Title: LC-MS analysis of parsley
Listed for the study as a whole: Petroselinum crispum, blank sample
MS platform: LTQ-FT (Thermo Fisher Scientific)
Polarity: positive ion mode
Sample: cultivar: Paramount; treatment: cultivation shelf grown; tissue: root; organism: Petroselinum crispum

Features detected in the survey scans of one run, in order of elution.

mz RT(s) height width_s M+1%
564.2367 3930 3.8e5 15 26
566.2523 3930 2.3e5 24 26
750.3360 3971 9.7e5 15 33
566.2525 3986 1.4e5 47 -
385.3208 3996 3.3e5 12 24
564.3789 4016 1.9e5 14 37
634.3137 4050 4.4e6 16 26
564.2367 4067 4.5e5 17 24
621.2947 4067 2.3e5 15 26
717.4943 4077 1.9e5 14 44
577.2385 4079 3.8e5 14 27
627.2213 4100 6.4e5 19 33
550.2574 4136 4.0e5 17 25
579.2543 4146 2.4e5 18 29
622.2782 4158 6.2e5 16 30
552.2729 4168 6.5e5 14 25
712.3103 4174 2.8e5 19 33
634.2972 4194 2.2e5 17 31
634.3138 4196 6.0e6 13 25
632.3005 4196 2.0e5 17 29
475.2263 4210 2.9e5 8 -
421.2155 4210 2.6e5 7 18
614.3333 4210 1.6e5 13 -
614.3260 4212 2.9e5 10 -
691.1142 4212 2.5e5 10 -
552.8946 4212 2.4e5 20 -
750.2055 4212 1.7e5 18 -
502.6318 4212 1.6e5 8 -
789.8406 4212 1.5e5 10 -
550.2567 4214 1.0e8 18 22
1099.5122 4214 3.4e6 15 59
421.2160 4214 3.4e5 13 23
614.3131 4214 3.4e5 13 -
552.8861 4214 3.0e5 11 -
691.0984 4214 2.8e5 16 -
562.9532 4214 2.5e5 18 -
517.7167 4214 2.5e5 18 -
962.2440 4214 2.5e5 18 -
964.8268 4214 2.4e5 18 -
843.0971 4214 1.9e5 18 -
561.1953 4214 1.9e5 18 -
959.6748 4214 1.9e5 18 -
502.6235 4214 1.8e5 15 -
967.4236 4214 1.8e5 18 -
614.7420 4214 1.8e5 18 -
560.3205 4214 1.6e5 18 -
110.0538 4214 1.6e5 11 -
673.2205 4214 1.6e5 18 -
394.9209 4214 1.5e5 11 -
403.2052 4214 1.4e5 13 29
318.1889 4214 1.4e5 16 27
675.7519 4214 1.4e5 18 -
1100.0143 4216 4.8e5 13 32
1099.4493 4216 2.7e5 15 66
1120.6093 4216 1.9e5 15 -
1127.6402 4216 1.5e5 15 -
1124.1135 4216 1.5e5 16 -
519.2124 4216 1.4e5 18 43
502.6376 4216 1.4e5 11 -
1122.3583 4216 1.4e5 15 -
747.0870 4218 1.5e5 18 -
614.3379 4219 2.2e5 10 -
552.9035 4219 2.0e5 16 -
691.1247 4219 2.0e5 12 -
1111.4767 4221 1.7e5 16 55
562.2225 4226 2.7e5 17 26
648.3312 4238 2.8e5 15 33
389.2426 4277 3.9e6 17 18
247.0600 4277 1.7e5 22 12
596.2629 4294 1.7e5 26 30
493.2360 4296 5.0e5 17 23
217.0494 4296 2.6e5 26 11
390.2271 4330 2.0e5 18 21
387.1798 4350 3.2e5 20 20
790.3783 4350 2.3e5 18 46
404.2064 4350 1.7e5 22 23
811.3084 4352 1.8e5 20 45
253.0824 4393 2.7e5 27 6
614.3067 4393 1.8e5 14 -
552.8770 4393 1.6e5 14 -
562.9520 4393 1.5e5 27 -
691.0912 4393 1.5e5 16 -
253.0855 4395 6.8e6 27 17
505.1639 4395 3.5e5 19 37
964.8252 4395 1.7e5 25 -
962.2456 4395 1.6e5 27 -
517.7182 4395 1.6e5 27 -
614.2893 4399 1.6e5 17 -
552.8657 4399 1.4e5 21 -
614.2786 4401 1.5e5 11 -
655.3002 4403 1.6e5 17 41
403.2223 4406 3.0e5 19 24
364.1935 4453 1.2e6 19 17
407.2535 4455 4.9e5 20 20
770.4402 4455 2.4e5 14 47
939.3221 4481 1.8e5 16 55
359.2323 4493 1.3e6 21 18
739.4396 4495 2.5e5 19 43
717.4584 4495 2.2e5 16 39
317.1017 4511 3.4e5 20 18
698.3463 4516 4.0e5 21 36
449.2166 4516 2.9e5 24 24
287.0910 4522 1.2e6 22 15
535.1958 4536 3.6e5 18 31
746.2801 4536 2.4e5 20 42
517.1853 4536 1.9e5 18 32
939.3220 4550 1.6e5 17 55
679.3888 4563 7.9e5 18 32
696.4159 4563 3.5e5 18 32
661.3790 4565 2.0e5 18 37
417.1901 4581 1.5e6 19 20
435.2008 4581 6.9e5 21 22
886.4215 4581 3.1e5 19 48
452.2277 4581 2.4e5 23 23
833.3743 4581 2.3e5 17 46
399.1801 4581 1.7e5 19 25
939.3230 4583 1.5e5 17 62
715.2743 4589 3.6e5 16 38
962.3805 4622 1.6e5 15 50
967.3365 4622 1.5e5 19 52
419.2537 4691 4.3e5 24 22
627.2215 4699 1.4e6 18 33
1104.5099 4701 1.9e5 16 67
478.2917 4703 4.0e6 20 18
337.2736 4703 2.2e5 14 23
955.5801 4703 2.1e5 16 45
359.2327 4705 4.5e5 22 18
478.2830 4705 1.5e5 20 23
403.2221 4741 7.1e5 17 19
1056.4669 4779 4.3e5 19 55
478.2918 4783 1.6e6 19 20
520.3284 4893 3.7e5 27 25
1039.6734 4895 8.7e5 18 55
520.3384 4897 9.1e6 25 21
939.3220 4946 2.1e5 20 56
271.0963 4959 2.7e5 25 18
761.5504 4969 1.4e5 20 57
449.2660 4973 1.9e5 78 26
373.2480 4976 1.6e6 18 19
824.4145 4989 8.1e5 15 45
520.3281 4989 2.4e5 25 24
520.3385 4991 4.7e6 25 22
968.6001 4991 1.5e5 30 43
1039.6743 4994 1.7e5 19 63
454.2921 5029 1.1e6 24 19
522.2820 5050 4.3e5 30 24
345.2532 5082 6.8e5 23 19
343.2373 5120 6.2e6 21 16
685.4676 5120 1.8e6 19 38
301.1067 5164 8.6e5 24 18
233.0443 5166 5.5e5 24 12
1040.4730 5213 3.0e5 23 63
284.2005 5215 1.6e5 10 20
614.2866 5219 2.7e5 13 -
552.8616 5219 2.4e5 6 -
244.0603 5221 3.6e5 11 -
504.3551 5221 2.3e5 9 -
272.0997 5221 1.9e5 11 -
560.1589 5221 1.4e5 17 -
573.3723 5222 1.6e5 9 -
203.0338 5224 9.3e5 21 16
271.0964 5225 1.2e6 21 15
203.0330 5225 4.9e5 23 14
614.2935 5225 3.6e5 22 -
552.8650 5225 3.0e5 9 -
691.0762 5225 3.0e5 17 -
502.6033 5225 2.0e5 13 -
789.7966 5225 1.7e5 17 -
394.9053 5225 1.6e5 12 -
970.6797 5227 2.4e6 23 -
1022.7244 5227 3.2e5 22 73
614.3135 5227 3.2e5 14 -
552.8839 5227 3.1e5 14 -
962.2447 5227 2.9e5 24 -
964.8265 5227 2.9e5 27 -
953.6733 5227 2.9e5 21 -
750.2051 5227 2.8e5 27 -
762.5459 5227 2.7e5 20 66
967.4222 5227 2.5e5 27 -
959.6768 5227 2.3e5 27 -
747.0879 5227 2.0e5 27 -
562.0729 5227 1.8e5 27 -
502.6232 5227 1.8e5 13 -
654.4752 5227 1.7e5 23 -
815.5405 5227 1.6e5 21 -
895.6393 5227 1.5e5 21 -
1004.7140 5227 1.5e5 20 -
487.3481 5227 1.4e5 20 -
845.0783 5227 1.4e5 26 -
691.4876 5227 1.4e5 21 -
839.1622 5227 1.4e5 27 -
560.6609 5227 1.4e5 16 -
768.5347 5228 3.3e6 23 -
841.5559 5228 7.8e5 21 64
467.3308 5228 6.6e5 26 -
1211.8448 5228 5.1e5 20 104
770.5420 5228 4.7e5 24 25
913.6510 5228 4.1e5 20 70
614.3032 5228 3.1e5 12 -
691.0877 5228 2.8e5 19 -
1229.8556 5228 2.6e5 17 94
552.8750 5228 2.6e5 10 -
1122.3589 5228 2.0e5 23 -
567.3945 5228 1.9e5 23 42
518.4636 5228 1.5e5 27 -
789.8096 5228 1.5e5 17 -
1083.7244 5228 1.5e5 19 77
599.3882 5230 1.7e6 26 -
859.5672 5230 3.2e5 23 65
755.4311 5230 2.9e5 14 61
1124.1133 5230 2.2e5 24 -
768.5059 5230 2.1e5 23 -
1125.8730 5230 1.7e5 24 -
727.5069 5231 9.4e6 23 48
745.5190 5231 2.0e6 26 57
526.3679 5231 1.1e6 26 39
951.6661 5231 9.8e5 21 69
971.6836 5231 8.5e5 21 30
671.4825 5231 8.3e5 26 54
1010.7034 5231 7.1e5 20 70
284.2008 5231 4.8e5 17 19
581.3780 5231 4.4e5 23 46
614.3203 5231 3.5e5 10 -
562.9529 5231 3.3e5 27 -
712.5093 5231 3.1e5 26 41
843.0972 5231 3.0e5 27 -
691.1035 5231 3.0e5 19 -
517.7173 5231 2.9e5 29 -
552.8901 5231 2.7e5 13 -
1120.6104 5231 2.6e5 23 -
614.7412 5231 2.6e5 27 -
519.2122 5231 2.5e5 27 30
516.9730 5231 2.4e5 27 -
561.1958 5231 2.3e5 27 -
560.3214 5231 2.3e5 27 -
612.6465 5231 2.2e5 27 -
748.6433 5231 2.0e5 27 -
1127.6380 5231 2.0e5 23 -
618.4023 5231 1.9e5 23 -
677.0233 5231 1.9e5 27 -
789.8283 5231 1.9e5 16 -
673.2210 5231 1.9e5 27 -
502.6297 5231 1.8e5 13 -
1105.7469 5231 1.8e5 8 -
481.1342 5231 1.7e5 27 -
1193.8337 5231 1.7e5 17 106
847.0692 5231 1.7e5 27 -
1382.1586 5231 1.7e5 14 -
398.2479 5231 1.6e5 21 -
518.8378 5231 1.6e5 27 -
846.0727 5231 1.4e5 26 -
658.4252 5231 1.4e5 23 51
931.6616 5231 1.4e5 23 78
969.6758 5232 3.5e6 21 -
485.3411 5232 2.9e6 26 31
709.4981 5232 2.0e6 23 53
769.5382 5232 1.9e6 23 -
786.5454 5232 1.4e6 23 51
987.6874 5232 1.4e6 23 77
503.3520 5232 7.7e5 29 33
750.5249 5232 4.2e5 24 57
1028.7146 5232 3.9e5 23 73
823.5454 5232 3.0e5 21 60
357.2212 5232 2.8e5 23 -
653.4718 5232 2.8e5 26 -
675.7512 5232 1.9e5 27 -
543.3624 5232 1.8e5 23 -
954.6773 5232 1.6e5 15 44
544.3784 5234 1.6e6 27 36
600.3917 5234 7.6e5 24 23
640.4152 5234 4.0e5 24 52
614.3406 5234 2.5e5 10 -
573.3729 5234 2.1e5 18 55
552.9050 5234 2.1e5 6 -
470.3418 5234 2.0e5 23 -
689.4933 5234 1.7e5 26 -
396.2377 5234 1.6e5 7 -
992.6930 5234 1.5e5 21 -
610.5661 5234 1.4e5 27 -
468.3342 5235 2.3e5 26 -
617.3990 5237 3.7e5 26 -
508.3575 5237 2.3e5 26 -
284.2008 5238 4.0e5 14 -
614.3122 5238 2.3e5 7 -
502.6244 5239 1.4e5 6 -
621.3785 5242 3.2e5 17 41
379.2114 5244 4.3e5 17 25
396.2379 5245 5.8e5 17 24
401.1933 5245 2.4e5 17 21
417.1673 5247 1.7e5 20 25
433.2218 5252 1.8e5 24 24
401.1953 5284 1.2e6 22 19
419.2060 5284 5.4e5 22 22
436.2326 5286 2.3e5 26 -
854.4322 5286 1.7e5 22 52
496.3387 5372 2.6e6 40 21
991.6729 5373 2.2e5 28 50
372.2167 5404 1.4e5 20 23
522.3548 5423 5.2e5 39 23
808.4202 5497 2.0e5 18 47
473.2531 5507 2.2e5 21 25
473.2531 5582 2.3e5 21 29
522.3552 5594 1.7e5 64 28
326.2112 5699 3.5e5 22 20
328.2269 5848 2.1e5 20 23
603.4157 5850 1.4e5 18 46
666.6030 5972 6.2e5 28 39
640.5694 5972 1.5e5 33 56
471.3619 5974 4.7e5 16 38
783.6467 5974 2.0e5 18 56
453.3515 5974 1.8e5 18 41
309.2324 5974 1.8e5 22 24
268.2058 5975 6.9e5 20 19
697.5339 5975 5.5e5 16 49
512.3886 5975 2.2e5 16 40
738.5612 5975 1.8e5 16 51
715.5450 5975 1.5e5 16 54
643.5876 5977 2.2e5 28 -
639.5564 5979 1.7e5 31 -
603.4161 6021 1.5e5 17 39
950.5789 6025 3.8e5 9 -
467.2793 6025 2.0e5 11 25
619.4472 6032 3.5e5 11 38
449.2687 6042 2.0e5 17 28
409.2736 6050 4.6e5 10 22
426.3002 6050 3.2e5 12 28
447.2296 6050 1.5e5 10 28
484.3056 6054 5.6e5 14 31
393.2424 6054 1.4e5 14 26
950.5784 6055 4.8e5 11 61
391.2625 6059 3.1e6 13 24
798.5460 6059 6.9e5 10 58
408.2895 6059 5.2e5 13 26
803.5011 6059 4.9e5 11 48
422.3053 6059 3.4e5 15 28
429.2190 6059 3.4e5 13 26
819.4754 6059 3.3e5 11 58
436.3210 6059 3.2e5 18 29
413.2450 6059 3.0e5 13 25
461.3163 6059 2.0e5 15 32
409.2737 6071 3.4e5 13 28
426.3003 6071 1.6e5 13 28
538.3893 6074 1.5e5 16 32
592.5485 6074 1.5e5 14 35
808.4212 6116 2.1e5 21 54
603.4161 6120 2.2e5 24 36
391.2631 6122 2.8e5 12 30
666.6042 6163 1.4e5 151 45
924.2719 6179 1.7e5 43 79
538.3895 6187 1.6e5 9 38
423.2895 6192 3.2e5 10 27
454.3317 6192 2.7e5 10 32
468.3475 6192 1.7e5 10 27
445.2714 6192 1.4e5 10 25
600.4181 6214 2.3e5 13 45
455.2795 6224 1.4e5 14 30
599.4098 6234 3.4e5 15 57
807.5325 6243 1.0e6 11 53
415.2607 6243 6.0e5 13 30
410.3054 6243 3.8e5 14 27
424.3212 6243 2.6e5 14 33
375.2681 6244 1.1e6 14 23
431.2347 6244 3.6e5 14 28
823.5070 6244 2.9e5 11 60
802.5776 6244 2.5e5 11 57
837.5431 6250 9.6e5 10 54
853.5184 6250 2.1e5 10 57
505.3315 6250 1.6e5 12 -
832.5883 6250 1.4e5 10 64
423.2889 6253 2.6e6 12 22
461.2453 6253 5.1e5 14 28
883.5286 6253 1.7e5 12 50
867.5532 6255 1.4e6 11 54
445.2711 6255 1.1e6 16 25
454.3317 6255 4.4e5 14 28
468.3474 6255 2.2e5 14 26
850.2525 6288 2.1e5 26 68
282.2791 6290 1.6e5 9 16
594.5643 6294 2.7e5 15 32
